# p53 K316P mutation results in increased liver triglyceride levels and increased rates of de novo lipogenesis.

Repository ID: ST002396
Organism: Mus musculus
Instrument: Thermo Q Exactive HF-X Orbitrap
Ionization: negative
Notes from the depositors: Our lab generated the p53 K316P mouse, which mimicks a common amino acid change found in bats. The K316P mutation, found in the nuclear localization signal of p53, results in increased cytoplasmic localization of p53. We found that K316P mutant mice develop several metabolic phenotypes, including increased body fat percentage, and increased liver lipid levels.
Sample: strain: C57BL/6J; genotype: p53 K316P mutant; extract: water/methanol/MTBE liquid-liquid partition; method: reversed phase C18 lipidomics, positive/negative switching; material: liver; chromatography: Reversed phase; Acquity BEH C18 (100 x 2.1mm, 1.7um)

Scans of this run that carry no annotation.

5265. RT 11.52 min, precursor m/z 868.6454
303.2325 100
302.1896 35
61.0049 32
673.9180 18
259.2402 17
726.7189 17
137.9120 14

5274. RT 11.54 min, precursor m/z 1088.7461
197.1285 100
155.0814 49
143.1176 44
186.1244 31
256.2032 29
1088.7341 27
333.2085 23
91.9185 20

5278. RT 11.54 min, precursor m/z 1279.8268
306.0814 100
1009.9982 25
550.1199 18
277.2318 18
113.0238 17
554.2725 17
608.0936 17
654.3769 17
135.0510 17
547.6506 17

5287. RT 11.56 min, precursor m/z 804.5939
303.2333 100
281.2500 31
78.9580 20
327.2329 15
61.0062 15
255.2334 13
692.9490 11
518.3669 10
547.6767 10
540.3000 10
139.0107 9
407.0133 9
667.0370 9
280.3007 9
61.0090 9
453.8691 9
403.0944 9
56.9220 9
221.0572 8
145.9592 8
97.9672 7

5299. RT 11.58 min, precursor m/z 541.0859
497.0963 100
213.0142 90
195.0244 9
61.0055 9
61.0024 7

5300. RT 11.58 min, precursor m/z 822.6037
359.2967 100
283.2647 62
78.9582 13
61.0025 10
61.0057 9
125.1695 7
337.8463 7
143.1412 6
374.7142 6
65.9215 6

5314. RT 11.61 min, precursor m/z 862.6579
213.0137 100
61.0007 61
703.3611 42
674.6454 40
533.5620 40
269.7960 39
418.5121 38
275.3117 32

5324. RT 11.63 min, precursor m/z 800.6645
59.0127 100
89.0233 97
217.0287 59
101.0234 54
119.0342 53
281.2497 39
71.0128 39
113.0236 37
255.2326 30
217.0521 26
309.2798 24
394.3728 21
78.9579 18
374.4236 16
351.6931 16
314.7511 14

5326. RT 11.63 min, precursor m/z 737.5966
255.2342 100
125.0963 96
187.0972 44
60.9996 32
302.2348 32
261.1335 24
132.9810 23
297.1042 19
81.9608 19

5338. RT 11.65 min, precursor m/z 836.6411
303.2329 100
60.9996 76
283.2643 61
61.0029 50
121.8641 36
78.0558 33
224.2108 33

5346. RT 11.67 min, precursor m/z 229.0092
229.0091 100

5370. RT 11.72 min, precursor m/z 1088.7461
197.1291 100
143.1170 56
1088.7401 50
302.1901 47
186.1235 41
508.3524 38
155.0814 34
256.2020 32
101.0710 24
686.0604 24
268.1660 23

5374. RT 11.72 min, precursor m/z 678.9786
166.9918 100
314.9861 16
678.9764 13
61.0006 9
462.7857 5
245.0242 5
421.2671 4

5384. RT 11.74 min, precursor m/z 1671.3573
797.6542 100
168.0423 82
798.6578 69

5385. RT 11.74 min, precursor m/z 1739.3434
797.6554 100
168.0427 79
798.6584 76
125.7930 14
168.0561 13
1014.9191 13
537.4181 12
159.0423 11

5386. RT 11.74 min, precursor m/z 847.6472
78.9579 100
168.0425 85
797.6541 54
302.1880 19
60.9997 14
238.9698 10
61.0027 10
123.1350 8

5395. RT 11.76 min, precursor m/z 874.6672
61.9872 100
302.1929 8
61.0057 7
78.9579 5
168.0423 5
61.0029 5
464.3489 5
97.9180 5
393.2599 5
304.9026 5
110.9622 4

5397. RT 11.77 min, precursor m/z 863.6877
213.0146 100
61.0016 100
302.1931 92
61.0047 59
576.9803 54
270.2238 48

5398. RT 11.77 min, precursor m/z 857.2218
78.9579 100
168.0421 90
797.6526 59
61.0006 23
424.1164 10
716.5432 9
92.0055 9
265.7381 9
89.1103 9

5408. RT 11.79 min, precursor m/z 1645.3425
168.0426 100
797.6558 65
771.6407 53
798.6586 45
772.6430 41
214.8156 17

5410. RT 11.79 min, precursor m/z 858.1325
78.9579 100
168.0421 65
797.6532 23
61.0007 15
270.0750 6
77.0680 5

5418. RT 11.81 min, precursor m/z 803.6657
78.9578 100
168.0420 94
803.6622 50
61.0052 16
503.5112 10
589.9594 9
703.0238 9
84.9390 8
248.0080 8
215.2734 8

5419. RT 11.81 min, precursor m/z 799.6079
78.9579 100
168.0423 57
169.0457 8
302.2398 7
61.0115 4

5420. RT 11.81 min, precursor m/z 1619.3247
771.6396 100
168.0424 87
772.6423 69
169.0456 5

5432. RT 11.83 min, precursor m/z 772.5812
78.9579 100
168.0423 62

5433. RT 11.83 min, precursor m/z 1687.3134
771.6363 100
168.0423 80
772.6411 72
703.1351 12
137.6152 11
520.2260 10

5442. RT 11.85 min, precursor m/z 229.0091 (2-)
229.0091 100
230.0121 3

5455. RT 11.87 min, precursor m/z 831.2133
78.9578 100
168.0423 84
771.6369 55
61.0036 27
703.9735 14
476.2135 12
421.6869 12

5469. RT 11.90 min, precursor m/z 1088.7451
197.1293 100
155.0821 78
256.2028 52
1088.7457 52
302.2337 51
143.1183 49
893.6173 45
186.1248 40
703.6351 37
225.1599 33
335.7234 30
781.8370 28
349.4240 26

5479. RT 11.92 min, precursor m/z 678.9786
166.9917 100
314.9861 20
302.2379 15
61.0110 10
678.9756 9

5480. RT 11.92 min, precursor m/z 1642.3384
771.6397 100
168.0425 74
772.6468 58
994.3157 13
195.0976 10
329.9904 9
574.5905 9
1075.5267 9
414.6070 8
121.9813 7
125.6782 7

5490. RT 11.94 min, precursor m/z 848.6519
61.9873 100
78.9580 25
168.0423 19
61.0031 19
597.5540 10
742.6719 10
641.6302 10
543.2574 9
709.2240 9
60.9639 8

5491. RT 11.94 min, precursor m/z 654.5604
61.0047 100

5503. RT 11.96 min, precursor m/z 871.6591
61.9872 100
78.9578 40
302.2425 25
168.0428 21
61.0064 17
637.8807 14
845.3171 13
124.9579 11

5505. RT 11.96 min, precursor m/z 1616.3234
771.6373 100
772.6467 79
168.0424 68
151.7288 15
497.1791 14
493.0063 14
772.5080 13
280.6968 12
141.4914 11

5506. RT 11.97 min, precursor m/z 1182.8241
706.4344 100
146.4524 82
146.2679 79
88.8456 78
141.6138 74
84.1460 73
89.6840 62

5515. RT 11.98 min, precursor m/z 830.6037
89.0235 100
59.0127 98
101.0233 56
71.0126 52
279.2346 36
119.0339 33
622.5994 28
113.0234 26
61.0034 24
61.0065 21
475.3309 19
364.3591 19
577.3488 15
70.8770 15
284.8885 15
111.0730 15

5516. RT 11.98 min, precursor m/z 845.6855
78.9580 100
61.9873 99
168.0429 63
785.6570 42
302.2334 14
61.0054 13
744.5796 8
127.1083 6
134.0457 6
716.2956 6
152.1861 5
58.9420 5

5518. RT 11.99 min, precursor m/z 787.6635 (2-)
78.9580 100
168.0425 63
787.6611 31
61.0006 18
389.4162 11
559.3998 11
143.0436 10
80.9627 10
77.9563 10
169.0460 10
397.5052 10
253.7763 10
100.1426 9
70.2494 8

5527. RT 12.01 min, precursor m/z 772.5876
78.9579 100
168.0422 66
309.2804 13
169.0458 8
61.0052 7
302.1922 5

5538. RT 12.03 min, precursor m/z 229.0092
229.0090 100
215.0849 1

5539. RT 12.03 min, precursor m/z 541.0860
497.0963 100
213.0142 76
61.0052 12
195.0240 8
497.1788 5
266.0171 5
538.0789 4
102.0457 4
197.8930 4

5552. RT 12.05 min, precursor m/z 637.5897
61.0057 100
358.7988 49
268.0086 46
81.1129 46
61.0388 42
220.1151 40

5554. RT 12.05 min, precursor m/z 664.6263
267.2326 100
408.3868 79
420.3828 69
365.3414 52
61.0001 49
364.3575 45
255.2322 41
664.6251 37
406.3696 34
277.0330 22

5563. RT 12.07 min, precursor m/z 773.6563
78.9580 100
168.0424 64
773.6545 22

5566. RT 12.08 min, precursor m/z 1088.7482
197.1300 100
143.1190 51
1088.7493 51
302.1885 44
893.6137 44
155.0818 42
508.3497 32
256.2036 31
101.0714 29
706.4730 25
183.1139 25
145.0782 23
116.8362 19

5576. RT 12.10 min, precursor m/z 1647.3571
785.6542 100
168.0423 84
786.6581 69
302.2338 4

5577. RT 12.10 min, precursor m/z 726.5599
219.0660 100
711.5430 60
712.9608 23
61.0113 20
309.0698 15
156.9366 15
124.0744 14
345.9506 13
309.1728 13
304.9998 13
426.6835 12

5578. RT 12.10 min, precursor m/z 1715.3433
785.6528 100
168.0428 61
786.6545 47
713.0101 17
574.5118 15
291.5328 15
205.5860 14
163.5369 14
539.8530 13
163.2498 12

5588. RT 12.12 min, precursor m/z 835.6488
78.9580 100
168.0424 81
785.6554 29
61.0022 17
61.0055 14
188.8140 9
81.0183 7

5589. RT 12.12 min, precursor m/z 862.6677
214.7624 100
214.7894 73
61.0077 37
213.0150 34
583.0417 21
391.7010 21
296.8230 17
67.9366 16

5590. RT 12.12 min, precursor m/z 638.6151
214.7717 100
382.3708 98
267.2326 80
339.3283 65
394.3683 55
380.3514 40
638.6083 38
338.3423 35
61.0057 29
255.2334 24
364.3605 17
553.4957 14
119.9122 13
89.9013 12
233.0157 12
98.0726 12
53.0844 11

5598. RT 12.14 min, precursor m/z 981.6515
112.9846 100
78.9579 9
602.1597 7

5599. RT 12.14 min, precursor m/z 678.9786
166.9917 100
314.9855 19
678.9788 11
61.0055 10
302.2343 8
407.0963 5
353.4269 5

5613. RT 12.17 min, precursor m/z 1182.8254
302.1930 100
197.1287 80
568.7828 54
87.1167 42

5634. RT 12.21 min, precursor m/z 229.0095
229.0093 100
215.0924 1

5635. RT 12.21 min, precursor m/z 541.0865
497.0953 100
213.0138 80
302.2323 10
195.0224 10
61.0044 10
61.0076 8
497.0171 8
508.5504 5
368.0712 4
53.0298 4
111.8493 4

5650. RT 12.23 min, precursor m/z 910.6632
112.9845 100
68.9944 59
659.0223 15
99.0620 14
68.0052 14
673.7974 13
330.3972 13

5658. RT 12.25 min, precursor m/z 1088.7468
197.1285 100
155.0819 83
256.2018 69
186.1247 68
302.2382 56
893.6038 55
508.3533 53
501.8853 45
143.1174 44
701.0681 39
342.8700 38
209.9665 34
160.0328 34
253.1959 33

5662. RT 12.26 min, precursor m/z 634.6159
378.3740 100
214.7610 47
237.2208 40
335.3314 33
214.7873 33
634.6100 28
263.2379 24
61.0073 19
352.3571 17
394.3705 13
154.0558 8
209.2177 8
168.8410 8

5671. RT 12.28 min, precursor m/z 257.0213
213.0139 100
216.9895 31
61.0064 17
228.9884 12
236.9963 8
178.9054 7
97.0956 6

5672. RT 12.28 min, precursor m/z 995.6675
112.9844 100
121.0196 17
179.1621 14
273.7544 14

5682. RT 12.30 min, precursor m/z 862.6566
213.0133 100
61.0054 93
728.3845 61
